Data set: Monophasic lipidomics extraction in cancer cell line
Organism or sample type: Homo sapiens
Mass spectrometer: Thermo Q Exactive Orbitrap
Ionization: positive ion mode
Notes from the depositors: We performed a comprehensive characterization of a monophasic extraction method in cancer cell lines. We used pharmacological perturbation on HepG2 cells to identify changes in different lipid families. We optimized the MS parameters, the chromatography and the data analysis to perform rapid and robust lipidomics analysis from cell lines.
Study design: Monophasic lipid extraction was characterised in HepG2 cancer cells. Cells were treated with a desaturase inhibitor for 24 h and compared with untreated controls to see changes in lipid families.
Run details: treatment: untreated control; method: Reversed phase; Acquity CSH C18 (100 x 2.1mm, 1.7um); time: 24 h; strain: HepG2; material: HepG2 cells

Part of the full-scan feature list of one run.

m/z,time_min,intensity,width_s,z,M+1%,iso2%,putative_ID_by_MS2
813.1318,0.58,8.0e6,6,-,-,-,
705.3315,0.58,7.9e6,5,-,-,-,
802.1254,0.58,7.9e6,6,-,-,-,
829.7664,0.58,7.9e6,6,-,-,-,
835.2700,0.58,7.8e6,5,-,-,-,
982.4412,0.58,7.7e6,4,3,154,-,
700.4400,0.58,7.7e6,5,-,-,-,
780.1120,0.58,7.7e6,6,-,-,-,
818.6350,0.58,7.6e6,6,-,-,-,
774.4832,0.58,7.5e6,5,-,-,-,
1184.3273,0.58,7.5e6,5,-,-,-,
989.4684,0.58,7.5e6,5,-,-,-,
1131.6954,0.58,7.5e6,5,-,-,-,
785.6148,0.58,7.5e6,5,-,-,-,
796.4966,0.58,7.4e6,6,-,-,-,
932.7199,0.58,7.3e6,6,-,-,-,
851.2432,0.58,7.3e6,5,-,-,-,
835.1450,0.58,7.3e6,6,-,-,-,
779.9868,0.58,7.3e6,4,-,-,-,
734.5709,0.58,7.1e6,6,-,-,-,
960.5927,0.58,7.1e6,5,-,-,-,
933.4357,0.58,7.0e6,5,-,-,-,
914.5675,0.58,7.0e6,6,-,-,-,
829.5157,0.58,7.0e6,6,-,-,-,
846.2766,0.58,7.0e6,6,-,-,-,
1176.1229,0.58,6.8e6,4,-,-,-,
645.4076,0.58,6.8e6,5,-,-,-,
983.7501,0.58,6.7e6,5,-,-,-,
876.6882,0.58,6.7e6,4,-,-,-,
851.3893,0.58,6.7e6,5,-,-,-,
840.6480,0.58,6.6e6,5,-,-,-,
996.3303,0.58,6.6e6,6,-,-,-,
1149.5069,0.58,6.6e6,5,-,-,-,
1014.6262,0.58,6.6e6,6,-,-,-,
844.9543,0.58,6.6e6,5,-,-,-,
870.3985,0.58,6.5e6,5,-,-,-,
705.2203,0.58,6.4e6,5,-,-,-,
1193.1317,0.58,6.4e6,5,-,-,-,
901.2709,0.58,6.4e6,5,-,-,-,
938.5813,0.58,6.4e6,4,-,-,-,
1184.5274,0.60,9.7e6,5,-,-,-,
1175.9230,0.60,8.6e6,5,-,-,-,
958.5938,0.60,8.5e6,6,-,-,-,
960.7614,0.60,7.4e6,5,-,-,-,
888.6939,0.60,7.2e6,5,-,-,-,
1158.3122,0.60,7.1e6,5,-,-,-,
1167.1169,0.60,7.0e6,5,-,-,-,
938.7478,0.60,6.9e6,4,-,-,-,
1193.3327,0.60,6.5e6,5,-,-,-,
953.5906,0.60,6.4e6,4,-,-,-,
258.1100,0.63,8.3e7,3,1,9,-,
308.0917,0.65,9.4e6,11,-,-,-,
280.0927,0.71,5.5e7,4,1,9,-,C8H20NO6P [M+Na]+
296.0668,0.71,2.5e7,5,-,-,-,C8H20NO6P [M+K]+
348.0803,0.71,1.3e7,3,-,-,-,
330.0738,0.71,8.3e6,9,1,11,11,
352.0558,0.71,7.4e6,6,1,11,4,
374.0378,0.72,1.1e7,6,1,11,-,
242.9261,0.74,6.8e6,5,-,-,-,
282.2793,1.64,7.9e6,8,1,21,2,C18H36NO+
496.3404,1.87,4.2e7,8,1,28,-,LPC 16:0; C24H50NO7P [M+H]+
522.3561,2.02,1.6e7,8,1,30,6,LPC 18:1; C26H52NO7P [M+H]+
480.3094,2.12,7.8e6,8,1,27,5,LPE 18:1; C23H46NO7P [M+H]+
269.0998,2.22,1.1e7,7,1,19,5,
524.3720,2.81,1.0e7,7,1,29,6,LPC 18:0; C26H54NO7P [M+H]+
482.3250,2.95,6.8e6,7,1,27,5,
417.3368,3.94,1.2e7,6,1,29,5,C27H45O3+
401.3419,4.38,6.2e6,5,1,30,4,C27H45O2+
367.3363,4.53,2.3e7,5,1,30,4,
391.2844,4.65,9.4e7,5,1,27,4,
478.3892,4.65,2.6e7,5,1,32,6,
413.2661,4.65,2.0e7,5,1,26,4,
492.4047,4.65,1.2e7,5,1,35,6,
803.5432,4.65,8.0e6,4,1,56,15,
338.3420,5.39,7.7e6,5,1,24,3,
1006.6627,5.51,1.0e7,4,1,66,25,
934.6417,5.78,6.7e6,3,1,61,21,
1169.7173,6.31,1.0e7,4,1,64,25,
778.5385,6.31,7.6e6,4,1,49,14,PC 36:6; C44H76NO8P [M+H]+
838.5600,6.42,8.1e6,6,1,52,15,C46H81NO10P+
675.5438,6.48,1.6e8,5,1,42,10,C37H75N2O6P [M+H]+
778.5376,6.58,1.3e7,4,1,50,-,C44H76NO8P [M+H]+
728.5221,6.58,1.2e7,6,1,45,11,C40H75NO8P+
678.5070,6.61,1.6e8,5,1,41,10,C36H72NO8P [M+H]+
701.5586,6.66,1.0e8,4,1,45,11,C39H78N2O6P+
905.5140,6.66,6.7e6,4,1,54,17,C47H79NaO13P+
900.5590,6.67,1.6e7,4,1,54,17,PI 38:6; C47H79O13P [M+NH4]+
804.5526,6.71,4.8e7,5,1,51,15,C46H79NO8P+
754.5369,6.71,3.7e7,5,1,47,12,
279.1592,6.71,1.4e7,350,1,17,2,C16H23O4+
942.5805,6.71,6.2e6,5,1,53,20,
854.5681,6.72,7.1e6,5,1,52,17,
726.5025,6.75,6.7e6,5,1,42,-,C38H74NNaO8P+
704.5222,6.76,4.5e8,6,1,42,11,C38H74NO8P [M+H]+
876.5584,6.76,1.1e7,5,1,52,16,
926.5742,6.77,1.4e7,6,1,54,18,PI 40:7; C49H81O13P [M+NH4]+
808.5113,6.81,3.3e7,5,1,50,14,PS 38:6; C44H74NO10P [M+H]+
736.4900,6.82,1.2e7,5,1,46,12,PE 36:6; C41H70NO8P [M+H]+
677.5590,6.88,4.3e7,5,1,41,9,
730.5375,6.90,7.3e8,14,1,45,11,C40H77NO8P+
834.5267,6.90,5.9e7,6,1,55,17,
728.5222,6.90,1.8e7,6,1,48,-,C40H75NO8P+
752.5178,6.90,8.8e6,6,1,45,-,C40H76NO8P [M+Na]+
876.5583,6.91,2.9e7,5,1,48,15,
852.5580,6.91,7.6e6,16,1,49,20,PI 34:2; C43H79O13P [M+NH4]+
599.5029,6.91,6.8e6,5,1,42,9,
692.5227,6.95,2.2e7,5,1,41,10,
780.5524,6.96,1.0e8,5,1,50,14,
762.5055,6.96,6.4e7,4,1,49,13,PE 38:7; C43H72NO8P [M+H]+
830.5683,6.96,2.6e7,6,1,54,16,
712.4911,6.96,1.0e7,4,1,44,11,
907.5291,7.00,1.3e7,6,1,49,16,C47H81O13P [M+Na]+
902.5742,7.01,7.3e7,6,1,54,17,PI 38:5; C47H81O13P [M+NH4]+
806.5679,7.01,2.2e7,6,1,51,16,PC 38:6; C46H80NO8P [M+H]+
625.5187,7.01,1.4e7,6,1,47,11,
885.5475,7.01,1.2e7,6,1,52,17,C47H81O13P [M+H]+
689.5590,7.03,2.1e8,5,1,44,10,
784.5110,7.05,3.5e7,4,1,47,12,PS 36:4; C42H74NO10P [M+H]+
856.5833,7.05,6.8e6,6,1,57,17,PC 42:9; C50H82NO8P [M+H]+
792.5520,7.08,9.1e6,5,1,52,-,
742.5366,7.08,9.1e6,5,1,45,12,
712.4913,7.09,7.2e6,5,1,47,21,
385.3460,7.11,9.2e6,6,1,32,5,
734.4957,7.12,2.6e7,15,1,43,11,PS 32:1; C38H72NO10P [M+H]+
692.5224,7.14,1.1e8,5,1,41,10,C37H74NO8P [M+H]+
756.5530,7.15,3.1e8,6,1,47,13,
810.5267,7.15,4.6e7,6,1,48,13,PS 38:5; C44H76NO10P [M+H]+
688.4913,7.15,3.2e7,4,1,39,10,
780.5525,7.19,2.0e8,5,1,50,16,
768.5526,7.20,1.9e7,5,1,48,13,
818.5677,7.20,9.8e6,5,1,52,15,C47H80NO8P [M+H]+
788.5207,7.20,9.2e6,6,1,50,16,
738.5061,7.21,5.4e7,4,1,46,13,PE 36:5; C41H72NO8P [M+H]+
760.5125,7.24,1.8e7,9,1,47,12,PS 34:2; C40H74NO10P [M+H]+
719.5693,7.24,1.4e7,4,1,48,12,C39H79N2O7P [M+H]+
890.5740,7.24,7.4e6,6,1,52,16,PI 37:4; C46H81O13P [M+NH4]+
718.5386,7.27,2.1e8,5,1,43,11,
806.5684,7.28,8.5e7,7,1,53,15,
878.5747,7.30,1.5e7,9,1,51,15,PI 36:3; C45H81O13P [M+NH4]+
878.6189,7.38,1.2e7,5,1,50,17,
714.5074,7.39,2.3e7,7,1,45,11,C39H73NO8P+
703.5753,7.43,8.7e7,5,1,44,11,
856.5841,7.43,1.6e7,5,1,51,-,PC 42:9; C50H82NO8P [M+H]+
691.5752,7.43,1.3e7,6,1,43,10,C38H79N2O6P [M+H]+
738.5069,7.44,5.4e7,5,1,45,14,PE 36:5; C41H72NO8P [M+H]+
776.5214,7.44,7.2e6,7,1,50,-,C44H75NO8P+
904.5904,7.49,3.2e7,9,1,53,16,PI 38:4; C47H83O13P [M+NH4]+
786.5285,7.49,2.2e7,7,1,50,-,PS 36:3; C42H76NO10P [M+H]+
792.5739,7.49,2.1e7,9,1,45,-,C42H83NO10P+
730.5382,7.50,1.7e8,6,1,46,14,C40H77NO8P+
706.5382,7.50,2.7e7,5,1,45,-,C38H77NO8P+
794.5684,7.50,2.3e7,9,1,46,15,C45H81NO8P+
744.5533,7.52,2.2e8,5,1,47,12,
764.5215,7.52,2.0e8,5,1,51,13,PE 38:6; C43H74NO8P [M+H]+
715.5096,7.52,1.1e7,6,1,25,-,
858.5986,7.52,6.6e6,9,1,48,18,C50H84NO8P [M+H]+
703.5750,7.56,2.6e9,6,1,44,11,
369.3512,7.56,1.5e7,8,1,27,6,C27H45+
725.5549,7.57,1.3e7,6,1,43,8,
806.5685,7.58,8.1e8,5,1,51,16,
756.5528,7.59,4.7e8,5,1,48,13,
601.5187,7.60,2.7e7,6,1,42,11,
878.5743,7.62,9.2e7,6,1,53,15,PI 36:3; C45H81O13P [M+NH4]+
928.5903,7.62,4.7e7,4,1,55,18,PI 40:6; C49H83O13P [M+NH4]+
862.6241,7.62,3.8e7,5,1,52,18,C46H87NO13 [M+H]+
861.5478,7.62,2.0e7,5,1,51,14,C45H81O13P [M+H]+
706.5885,7.62,1.2e7,5,-,-,-,
651.5335,7.62,9.0e6,4,1,43,10,
911.5635,7.62,6.5e6,4,1,53,-,
718.5360,7.64,2.1e7,6,1,43,9,
706.5381,7.66,3.0e9,5,1,43,10,C38H77NO8P+
770.5681,7.66,3.5e7,12,1,47,15,
728.5190,7.66,1.6e7,6,1,37,-,
702.5095,7.66,7.0e6,6,-,-,-,
832.5842,7.68,3.3e8,6,1,55,15,C48H82NO8P [M+H]+
904.5902,7.68,2.0e8,5,1,52,17,PI 38:4; C47H83O13P [M+NH4]+
782.5685,7.69,3.9e8,5,1,50,14,
627.5345,7.69,3.8e7,6,1,46,12,C41H72O5 [M+H-H2O]+
887.5635,7.69,3.4e7,6,1,57,16,C47H83O13P [M+H]+
909.5448,7.69,8.7e6,5,1,51,-,
776.5801,7.69,8.5e6,5,1,54,14,
752.5205,7.71,1.2e7,6,1,46,-,C42H75NO8P+
716.5685,7.71,9.6e6,5,1,46,-,HexCer 34:1;O3; C40H77NO9 [M+H]+
729.5909,7.73,7.7e7,5,1,46,12,C41H82N2O6P+
854.5737,7.73,2.6e7,6,1,45,15,PI 34:1; C43H81O13P [M+NH4]+
577.5193,7.73,1.0e7,6,1,37,-,C37H69O4+
786.5270,7.75,3.1e7,6,1,53,13,PS 36:3; C42H76NO10P [M+H]+
754.5337,7.75,2.0e7,9,1,45,-,
858.5972,7.75,7.3e6,5,1,76,-,
732.5541,7.76,6.5e9,7,1,45,11,
836.5427,7.76,3.7e8,6,1,52,17,
732.0387,7.76,8.2e6,5,1,67,18,
732.6088,7.80,2.7e7,7,1,40,-,
863.5620,7.82,1.2e7,9,1,39,-,C50H81NaO8P+
862.5597,7.82,8.7e6,7,-,-,-,
782.5679,7.83,6.5e8,5,1,50,14,
764.5210,7.83,4.7e8,5,1,49,13,PE 38:6; C43H74NO8P [M+H]+
714.5078,7.85,5.7e7,5,1,39,11,PE 34:3; C39H72NO8P [M+H]+
627.5348,7.85,4.0e7,5,1,42,10,
880.5902,7.85,3.0e7,11,1,48,16,PI 36:2; C45H83O13P [M+NH4]+
